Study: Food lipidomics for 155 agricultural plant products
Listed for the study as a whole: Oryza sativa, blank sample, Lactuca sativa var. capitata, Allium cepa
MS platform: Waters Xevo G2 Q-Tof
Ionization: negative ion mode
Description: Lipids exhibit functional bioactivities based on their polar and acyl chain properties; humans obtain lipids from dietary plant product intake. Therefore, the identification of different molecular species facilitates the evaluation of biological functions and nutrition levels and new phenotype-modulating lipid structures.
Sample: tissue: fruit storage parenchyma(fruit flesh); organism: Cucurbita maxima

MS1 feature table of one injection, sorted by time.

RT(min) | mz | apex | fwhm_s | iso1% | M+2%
12.79 | 182.839 | 2.3e2 | 4 | - | -
12.79 | 224.902 | 2.2e2 | 2 | - | -
12.79 | 136.053 | 3.8e2 | 3 | - | -
12.79 | 324.719 | 2.8e2 | 3 | - | -
12.79 | 123.055 | 2.0e2 | 4 | - | -
12.80 | 320.718 | 5.5e2 | 2 | - | -
12.80 | 696.467 | 5.1e2 | 3 | - | -
12.80 | 142.879 | 4.8e2 | 3 | - | -
12.80 | 148.052 | 2.8e2 | 2 | - | -
12.80 | 190.933 | 3.0e2 | 2 | - | -
12.80 | 106.041 | 3.0e2 | 2 | - | -
12.81 | 694.456 | 5.8e2 | 3 | - | -
12.81 | 144.887 | 4.7e2 | 2 | - | -
12.81 | 187.865 | 2.6e2 | 3 | - | -
12.82 | 187.856 | 1.9e2 | 2 | - | -
12.82 | 695.460 | 6.9e2 | 4 | - | -
12.82 | 255.821 | 2.6e2 | 1 | - | -
12.82 | 164.835 | 3.1e2 | 3 | - | -
12.83 | 767.424 | 4.1e2 | 2 | - | -
12.84 | 697.484 | 6.4e2 | 2 | - | -
12.84 | 187.861 | 5.7e2 | 1 | - | -
12.85 | 132.870 | 2.9e2 | 3 | - | -
12.86 | 189.859 | 2.8e2 | 3 | - | -
12.87 | 692.441 | 6.4e2 | 4 | - | -
12.87 | 219.844 | 5.1e2 | 3 | - | -
12.87 | 698.486 | 3.4e2 | 2 | - | -
12.87 | 110.038 | 1.9e2 | 4 | - | -
12.88 | 123.056 | 2.6e2 | 1 | - | -
12.89 | 210.951 | 2.5e2 | 3 | - | -
12.89 | 320.714 | 3.5e2 | 2 | - | -
12.89 | 106.041 | 1.9e2 | 3 | - | -
12.90 | 130.040 | 2.3e2 | 2 | - | -
12.90 | 136.865 | 2.9e2 | 1 | - | -
12.90 | 799.408 | 2.5e2 | 3 | - | -
12.90 | 650.376 | 1.9e2 | 2 | - | -
12.91 | 124.052 | 2.9e2 | 2 | - | -
12.91 | 187.860 | 4.4e2 | 2 | - | -
12.92 | 130.963 | 4.7e2 | 2 | - | -
12.92 | 188.973 | 2.7e2 | 1 | - | -
12.92 | 180.922 | 5.8e2 | 2 | - | -
12.92 | 160.844 | 4.4e2 | 5 | - | -
12.92 | 182.922 | 4.0e2 | 5 | - | -
12.92 | 189.863 | 3.2e2 | 1 | - | -
12.93 | 110.037 | 2.4e2 | 3 | - | -
12.93 | 694.462 | 4.6e2 | 3 | - | -
12.94 | 182.920 | 3.5e2 | 1 | - | -
12.94 | 324.712 | 3.5e2 | 3 | - | -
12.94 | 164.835 | 1.9e2 | 1 | - | -
12.95 | 694.452 | 5.1e2 | 1 | - | -
12.95 | 692.439 | 5.3e2 | 3 | - | -
12.95 | 130.968 | 3.0e2 | 4 | - | -
12.95 | 123.061 | 2.5e2 | 2 | - | -
12.95 | 164.840 | 2.3e2 | 1 | - | -
12.96 | 123.056 | 2.6e2 | 3 | - | -
12.96 | 210.952 | 2.6e2 | 2 | - | -
12.96 | 146.937 | 3.3e2 | 2 | - | -
12.96 | 321.902 | 2.4e2 | 2 | - | -
12.96 | 134.035 | 2.3e2 | 3 | - | -
12.97 | 322.715 | 4.5e2 | 2 | - | -
12.97 | 142.881 | 2.6e2 | 4 | - | -
12.97 | 304.920 | 6.1e2 | 3 | - | -
12.97 | 162.842 | 5.3e2 | 2 | - | -
12.97 | 695.470 | 4.7e2 | 7 | - | -
12.97 | 324.730 | 2.8e2 | 3 | - | -
12.98 | 696.469 | 3.5e2 | 2 | - | -
12.98 | 434.876 | 2.1e2 | 2 | - | -
12.98 | 304.914 | 6.9e2 | 6 | - | -
12.98 | 320.716 | 5.9e2 | 9 | - | -
12.98 | 132.867 | 4.2e2 | 4 | - | -
12.98 | 144.881 | 3.7e2 | 4 | - | -
12.98 | 210.899 | 2.4e2 | 3 | - | -
12.98 | 182.927 | 2.5e2 | 2 | - | -
13.00 | 693.446 | 5.0e2 | 3 | - | -
13.00 | 136.862 | 2.0e2 | 2 | - | -
13.00 | 324.718 | 2.4e2 | 3 | - | -
13.01 | 146.966 | 3.1e2 | 5 | - | -
13.02 | 127.050 | 2.0e2 | 1 | - | -
13.03 | 219.843 | 6.6e2 | 2 | - | -
13.03 | 188.971 | 4.0e2 | 2 | - | -
13.03 | 132.867 | 3.7e2 | 2 | - | -
13.03 | 134.034 | 2.6e2 | 2 | - | -
13.03 | 109.035 | 5.3e2 | 2 | - | -
13.03 | 126.883 | 2.1e2 | 3 | - | -
13.04 | 164.837 | 2.1e2 | 3 | - | -
13.04 | 210.947 | 3.4e2 | 2 | - | -
13.05 | 136.862 | 2.4e2 | 1 | - | -
13.06 | 144.884 | 2.2e2 | 1 | - | -
13.07 | 670.460 | 4.6e2 | 6 | - | -
13.07 | 182.839 | 1.9e2 | 2 | - | -
13.08 | 206.972 | 4.3e2 | 3 | - | -
13.08 | 136.865 | 1.9e2 | 2 | - | -
13.08 | 162.842 | 3.6e2 | 2 | - | -
13.09 | 276.738 | 3.1e2 | 3 | - | -
13.09 | 123.056 | 2.2e2 | 3 | - | -
13.09 | 228.979 | 1.9e2 | 2 | - | -
13.10 | 672.468 | 2.2e2 | 3 | - | -
13.11 | 189.859 | 3.7e2 | 4 | - | -
13.11 | 304.913 | 3.5e2 | 3 | - | -
13.11 | 320.719 | 5.7e2 | 2 | - | -
13.11 | 123.902 | 4.8e2 | 2 | - | -
13.11 | 102.950 | 2.0e2 | 4 | - | -
13.11 | 124.051 | 2.3e2 | 3 | - | -
13.13 | 692.425 | 4.1e2 | 3 | - | -
13.13 | 210.950 | 3.5e2 | 2 | - | -
13.13 | 322.715 | 4.4e2 | 5 | - | -
13.14 | 324.712 | 5.8e2 | 1 | - | -
13.14 | 146.941 | 3.8e2 | 3 | - | -
13.14 | 341.059 | 2.9e2 | 3 | - | -
13.14 | 123.053 | 2.3e2 | 4 | - | -
13.14 | 130.967 | 2.3e2 | 2 | - | -
13.14 | 160.840 | 5.7e2 | 3 | - | -
13.15 | 691.439 | 6.0e2 | 1 | - | -
13.15 | 671.467 | 5.5e2 | 2 | - | -
13.15 | 126.884 | 2.2e2 | 4 | - | -
13.16 | 144.885 | 3.8e2 | 1 | - | -
13.16 | 694.447 | 2.3e2 | 2 | - | -
13.16 | 102.947 | 3.4e2 | 3 | - | -
13.17 | 166.911 | 2.1e2 | 2 | - | -
13.18 | 210.952 | 4.2e2 | 3 | - | -
13.18 | 320.715 | 3.9e2 | 4 | - | -
13.18 | 162.840 | 4.1e2 | 1 | - | -
13.19 | 142.883 | 2.0e2 | 2 | - | -
13.19 | 189.859 | 2.3e2 | 2 | - | -
13.19 | 182.838 | 2.1e2 | 1 | - | -
13.20 | 228.986 | 3.9e2 | 2 | - | -
13.21 | 144.882 | 3.9e2 | 2 | - | -
13.21 | 168.909 | 2.8e2 | 2 | - | -
13.21 | 146.964 | 2.2e2 | 3 | - | -
13.21 | 252.994 | 2.0e2 | 3 | - | -
13.21 | 162.836 | 4.8e2 | 4 | - | -
13.22 | 136.862 | 6.2e2 | 2 | - | -
13.22 | 141.866 | 3.7e2 | 1 | - | -
13.22 | 203.941 | 3.1e2 | 5 | - | -
13.22 | 141.871 | 3.9e2 | 2 | - | -
13.22 | 166.908 | 3.3e2 | 5 | - | -
13.22 | 162.844 | 2.4e2 | 3 | - | -
13.23 | 160.840 | 4.0e2 | 3 | - | -
13.23 | 670.466 | 2.6e2 | 1 | - | -
13.23 | 274.739 | 2.2e2 | 2 | - | -
13.23 | 693.448 | 2.1e2 | 3 | - | -
13.24 | 232.765 | 3.0e2 | 1 | - | -
13.24 | 669.451 | 6.2e2 | 2 | - | -
13.24 | 322.714 | 3.9e2 | 2 | - | -
13.24 | 276.739 | 3.2e2 | 7 | - | -
13.25 | 189.857 | 3.2e2 | 3 | - | -
13.25 | 671.455 | 6.1e2 | 3 | - | -
13.26 | 160.845 | 3.8e2 | 4 | - | -
13.26 | 274.743 | 2.2e2 | 3 | - | -
13.26 | 341.054 | 3.3e2 | 3 | - | -
13.26 | 210.890 | 3.2e2 | 1 | - | -
13.26 | 146.960 | 2.9e2 | 1 | - | -
13.27 | 187.865 | 3.4e2 | 2 | - | -
13.28 | 278.739 | 3.5e2 | 2 | - | -
13.28 | 144.884 | 2.9e2 | 5 | - | -
13.28 | 230.771 | 2.6e2 | 2 | - | -
13.28 | 168.909 | 2.3e2 | 1 | - | -
13.28 | 320.716 | 4.1e2 | 3 | - | -
13.28 | 136.866 | 3.6e2 | 2 | - | -
13.28 | 184.918 | 3.4e2 | 4 | - | -
13.28 | 123.055 | 2.3e2 | 3 | - | -
13.28 | 230.982 | 2.1e2 | 2 | - | -
13.30 | 109.037 | 5.8e2 | 2 | - | -
13.30 | 112.924 | 2.5e2 | 1 | - | -
13.30 | 123.905 | 2.3e2 | 2 | - | -
13.31 | 228.977 | 5.2e2 | 1 | - | -
13.31 | 693.463 | 3.0e2 | 2 | - | -
13.31 | 166.908 | 2.9e2 | 5 | - | -
13.31 | 341.051 | 3.2e2 | 2 | - | -
13.31 | 162.842 | 2.7e2 | 5 | - | -
13.32 | 210.899 | 1.8e2 | 2 | - | -
13.32 | 187.866 | 2.6e2 | 2 | - | -
13.32 | 102.948 | 2.3e2 | 2 | - | -
13.33 | 203.940 | 3.6e2 | 2 | - | -
13.33 | 671.466 | 2.3e2 | 3 | - | -
13.33 | 137.007 | 2.2e2 | 3 | - | -
13.33 | 142.883 | 3.3e2 | 1 | - | -
13.33 | 122.034 | 2.4e2 | 1 | - | -
13.34 | 206.970 | 2.0e2 | 3 | - | -
13.35 | 203.945 | 5.3e2 | 2 | - | -
13.35 | 168.910 | 3.4e2 | 3 | - | -
13.35 | 232.767 | 4.2e2 | 2 | - | -
13.35 | 691.437 | 3.2e2 | 4 | - | -
13.35 | 230.768 | 2.9e2 | 4 | - | -
13.35 | 116.026 | 2.7e2 | 2 | - | -
13.35 | 280.738 | 1.9e2 | 2 | - | -
13.36 | 228.980 | 4.0e2 | 1 | - | -
13.37 | 278.742 | 3.7e2 | 4 | - | -
13.37 | 210.954 | 4.2e2 | 1 | - | -
13.37 | 102.949 | 2.2e2 | 2 | - | -
13.37 | 123.057 | 2.1e2 | 2 | - | -
13.37 | 203.939 | 2.6e2 | 2 | - | -
13.38 | 210.897 | 2.2e2 | 4 | - | -
13.39 | 106.041 | 3.4e2 | 2 | - | -
13.39 | 136.862 | 6.6e2 | 5 | - | -
13.39 | 276.740 | 5.2e2 | 2 | - | -
13.39 | 160.842 | 3.3e2 | 2 | - | -
13.39 | 320.722 | 2.5e2 | 4 | - | -
13.40 | 162.837 | 2.9e2 | 3 | - | -
13.40 | 187.861 | 2.8e2 | 3 | - | -
13.40 | 205.936 | 4.3e2 | 2 | - | -
